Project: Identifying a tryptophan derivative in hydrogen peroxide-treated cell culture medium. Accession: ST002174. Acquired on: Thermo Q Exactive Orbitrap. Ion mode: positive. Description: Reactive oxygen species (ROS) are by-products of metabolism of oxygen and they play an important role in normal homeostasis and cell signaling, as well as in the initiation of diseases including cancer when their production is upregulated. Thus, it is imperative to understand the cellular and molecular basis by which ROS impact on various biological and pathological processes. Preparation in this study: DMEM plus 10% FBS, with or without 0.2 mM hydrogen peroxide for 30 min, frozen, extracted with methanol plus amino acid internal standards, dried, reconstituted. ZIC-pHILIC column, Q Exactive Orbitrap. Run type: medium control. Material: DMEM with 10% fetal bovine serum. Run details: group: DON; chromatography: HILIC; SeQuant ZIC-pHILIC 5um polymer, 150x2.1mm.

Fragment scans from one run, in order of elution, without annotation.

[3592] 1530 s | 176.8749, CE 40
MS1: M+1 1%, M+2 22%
# Product m/z,Intensity
176.875,100
62.658,1

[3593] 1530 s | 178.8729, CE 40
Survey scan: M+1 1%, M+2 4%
# Product m/z,Intensity
178.873,100
52.165,13
78.267,12
56.531,11
51.905,11
56.527,9

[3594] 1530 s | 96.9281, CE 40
# Product m/z,Intensity
96.928,100
75.675,20
92.917,18
50.268,17

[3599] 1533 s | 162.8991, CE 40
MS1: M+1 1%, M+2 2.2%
# Product m/z,Intensity
162.899,100
133.842,56
99.965,48
90.960,42

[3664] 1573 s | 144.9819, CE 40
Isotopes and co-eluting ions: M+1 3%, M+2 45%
# Product m/z,Intensity
121.966,100
62.930,57
127.149,26
81.002,26
106.133,25

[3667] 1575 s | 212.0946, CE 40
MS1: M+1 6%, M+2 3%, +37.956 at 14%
# Product m/z,Intensity
212.095,100
58.066,10
72.081,5
100.533,4
150.377,4
97.413,4

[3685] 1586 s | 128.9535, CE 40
# Product m/z,Intensity
128.953,100
127.039,21
82.999,21

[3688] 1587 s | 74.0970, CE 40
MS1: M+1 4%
# Product m/z,Intensity
74.097,100
69.816,3
55.251,3
50.326,2
50.980,2

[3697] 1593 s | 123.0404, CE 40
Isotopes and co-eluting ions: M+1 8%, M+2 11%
# Product m/z,Intensity
100.025,100
118.035,86
110.893,12
66.939,12

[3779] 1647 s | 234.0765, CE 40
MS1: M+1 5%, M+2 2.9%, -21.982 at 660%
# Product m/z,Intensity
234.077,100
144.993,65
112.073,23
207.147,23
226.199,23
66.945,20
192.157,19

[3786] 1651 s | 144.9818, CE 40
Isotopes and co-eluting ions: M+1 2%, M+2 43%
# Product m/z,Intensity
121.966,100
62.930,39
133.843,33
88.355,32
101.549,28

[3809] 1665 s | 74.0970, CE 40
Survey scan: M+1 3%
# Product m/z,Intensity
74.097,100
51.292,4
51.793,3
53.702,3
69.814,2

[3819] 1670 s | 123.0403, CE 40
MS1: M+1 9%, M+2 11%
# Product m/z,Intensity
118.035,100
100.025,96
114.073,14

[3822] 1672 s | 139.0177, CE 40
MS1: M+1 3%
# Product m/z,Intensity
115.407,100
56.966,97
59.653,86
63.682,80
59.453,69
111.865,65
85.879,64

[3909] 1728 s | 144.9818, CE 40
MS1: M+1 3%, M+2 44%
# Product m/z,Intensity
121.966,100
62.930,51
122.641,34
50.730,30
137.173,28
113.817,28

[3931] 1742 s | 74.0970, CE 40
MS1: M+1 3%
# Product m/z,Intensity
74.097,100
69.809,3
56.395,2
51.345,2

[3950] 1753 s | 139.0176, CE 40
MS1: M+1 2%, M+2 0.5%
# Product m/z,Intensity
112.975,100
115.406,96
71.155,94
53.087,87
91.292,84
104.274,83
78.045,82
55.408,76
